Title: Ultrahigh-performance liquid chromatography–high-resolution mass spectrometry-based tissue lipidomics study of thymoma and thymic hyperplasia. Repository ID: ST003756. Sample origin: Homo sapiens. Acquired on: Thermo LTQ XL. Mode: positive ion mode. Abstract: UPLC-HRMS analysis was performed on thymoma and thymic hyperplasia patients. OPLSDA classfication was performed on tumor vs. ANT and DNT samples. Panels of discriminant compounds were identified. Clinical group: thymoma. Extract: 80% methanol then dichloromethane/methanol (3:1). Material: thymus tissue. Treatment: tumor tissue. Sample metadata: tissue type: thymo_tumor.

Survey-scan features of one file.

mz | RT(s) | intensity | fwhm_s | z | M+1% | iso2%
838.558 | 630 | 1.7e4 | 39 | - | - | -
356.352 | 630 | 1.0e4 | 44 | - | - | -
406.329 | 631 | 1.0e5 | 19 | - | - | -
657.486 | 631 | 8.4e4 | 13 | 1 | 39 | -
688.588 | 631 | 1.1e4 | 14 | - | - | -
200.165 | 632 | 1.5e4 | 6 | - | - | -
122.096 | 632 | 1.3e4 | 18 | - | - | -
664.587 | 633 | 5.5e4 | 11 | 1 | 40 | 10
704.561 | 633 | 4.8e4 | 15 | - | - | -
874.666 | 633 | 2.3e4 | 16 | 1 | 54 | 18
384.356 | 633 | 1.9e4 | 25 | - | - | -
636.575 | 633 | 1.1e4 | 10 | 1 | 53 | -
810.630 | 633 | 1.1e4 | 17 | - | - | -
422.303 | 633 | 3.4e4 | 24 | 1 | 17 | -
407.332 | 633 | 1.6e4 | 24 | - | - | -
734.621 | 633 | 1.1e4 | 27 | - | - | -
747.631 | 633 | 1.1e4 | 6 | - | - | -
642.545 | 633 | 1.0e4 | 15 | - | - | -
338.342 | 635 | 9.3e4 | 30 | - | - | -
772.640 | 635 | 1.3e4 | 8 | - | - | -
732.591 | 636 | 1.7e4 | 18 | 1 | 60 | -
705.563 | 637 | 2.1e4 | 16 | 1 | 21 | -
200.170 | 639 | 1.9e4 | 7 | - | - | -
760.566 | 639 | 1.5e4 | 17 | - | - | -
384.338 | 640 | 1.2e4 | 10 | - | - | -
792.583 | 640 | 1.1e4 | 10 | - | - | -
752.471 | 640 | 1.1e4 | 12 | - | - | -
752.635 | 641 | 1.2e4 | 21 | - | - | -
756.582 | 642 | 3.0e4 | 15 | 1 | 26 | -
787.657 | 642 | 2.6e4 | 17 | - | - | -
762.655 | 642 | 2.5e4 | 14 | 1 | 47 | -
762.630 | 643 | 9.4e4 | 12 | 1 | 41 | -
762.571 | 643 | 9.3e4 | 7 | 1 | 43 | 13
762.642 | 643 | 7.8e4 | 5 | 1 | 47 | -
788.648 | 643 | 6.2e4 | 6 | - | - | -
752.531 | 643 | 6.0e4 | 6 | 1 | 51 | -
752.600 | 643 | 4.9e4 | 7 | 1 | 38 | -
763.573 | 643 | 4.6e4 | 7 | 1 | 26 | -
762.558 | 643 | 4.4e4 | 6 | 1 | 42 | -
788.574 | 643 | 3.0e4 | 9 | - | - | -
752.519 | 643 | 2.5e4 | 8 | 1 | 51 | -
384.336 | 643 | 1.8e4 | 14 | - | - | -
728.532 | 643 | 1.6e4 | 6 | - | - | -
728.583 | 643 | 1.5e4 | 10 | - | - | -
786.574 | 643 | 1.4e4 | 16 | - | - | -
826.631 | 643 | 1.3e4 | 26 | - | - | -
728.595 | 643 | 1.2e4 | 14 | - | - | -
762.540 | 643 | 2.9e4 | 15 | 1 | 46 | -
856.640 | 643 | 2.8e4 | 13 | 1 | 50 | 20
762.671 | 643 | 2.1e4 | 14 | - | - | -
200.164 | 643 | 1.8e4 | 5 | - | - | -
768.572 | 643 | 1.7e4 | 15 | - | - | -
800.554 | 643 | 1.6e4 | 15 | - | - | -
752.506 | 643 | 1.4e4 | 22 | - | - | -
793.567 | 643 | 1.1e4 | 35 | - | - | -
763.555 | 643 | 1.0e4 | 9 | - | - | -
734.589 | 644 | 1.2e4 | 5 | - | - | -
763.538 | 644 | 1.1e4 | 16 | - | - | -
662.571 | 645 | 4.8e4 | 17 | - | - | -
190.653 | 645 | 1.6e4 | 16 | - | - | -
758.605 | 645 | 1.2e4 | 14 | - | - | -
838.654 | 646 | 1.6e4 | 5 | - | - | -
759.586 | 646 | 1.2e4 | 6 | - | - | -
766.575 | 647 | 7.4e4 | 21 | 1 | 45 | -
759.663 | 647 | 1.5e4 | 14 | - | - | -
759.675 | 647 | 1.1e4 | 14 | - | - | -
791.580 | 648 | 1.9e4 | 7 | - | - | -
198.293 | 649 | 3.5e4 | 10 | - | - | -
752.593 | 650 | 3.2e4 | 17 | - | - | -
788.716 | 650 | 2.3e4 | 5 | - | - | -
763.647 | 650 | 1.8e4 | 8 | - | - | -
822.598 | 650 | 1.4e4 | 16 | - | - | -
729.582 | 650 | 1.2e4 | 7 | - | - | -
241.535 | 650 | 1.1e4 | 23 | - | - | -
759.574 | 651 | 1.5e4 | 23 | - | - | -
788.506 | 652 | 3.0e4 | 17 | - | - | -
788.925 | 652 | 1.4e4 | 15 | - | - | -
864.646 | 652 | 7.0e4 | 22 | 1 | 49 | 14
788.523 | 652 | 3.9e4 | 15 | 1 | 45 | -
788.726 | 652 | 3.6e4 | 15 | - | - | -
200.167 | 652 | 3.1e4 | 14 | - | - | -
790.580 | 652 | 2.8e4 | 18 | - | - | -
762.530 | 652 | 2.5e4 | 20 | - | - | -
800.661 | 652 | 1.8e4 | 24 | - | - | -
429.395 | 652 | 1.7e4 | 12 | - | - | -
966.131 | 652 | 1.3e4 | 8 | - | - | -
789.658 | 653 | 7.9e4 | 18 | 1 | 27 | -
789.564 | 653 | 3.6e4 | 13 | - | - | -
811.628 | 653 | 3.0e4 | 4 | - | - | -
789.713 | 653 | 2.6e4 | 6 | - | - | -
788.468 | 653 | 2.4e4 | 17 | 3 | 92 | -
788.447 | 653 | 2.1e4 | 13 | 3 | 81 | -
789.745 | 653 | 1.3e4 | 16 | - | - | -
811.741 | 653 | 1.2e4 | 4 | - | - | -
788.664 | 654 | 8.5e4 | 29 | - | - | -
789.510 | 654 | 1.6e4 | 17 | - | - | -
762.541 | 654 | 1.2e4 | 7 | - | - | -
197.282 | 654 | 1.1e4 | 18 | - | - | -
788.547 | 655 | 6.3e4 | 9 | 1 | 47 | -
792.625 | 655 | 4.3e4 | 21 | - | - | -
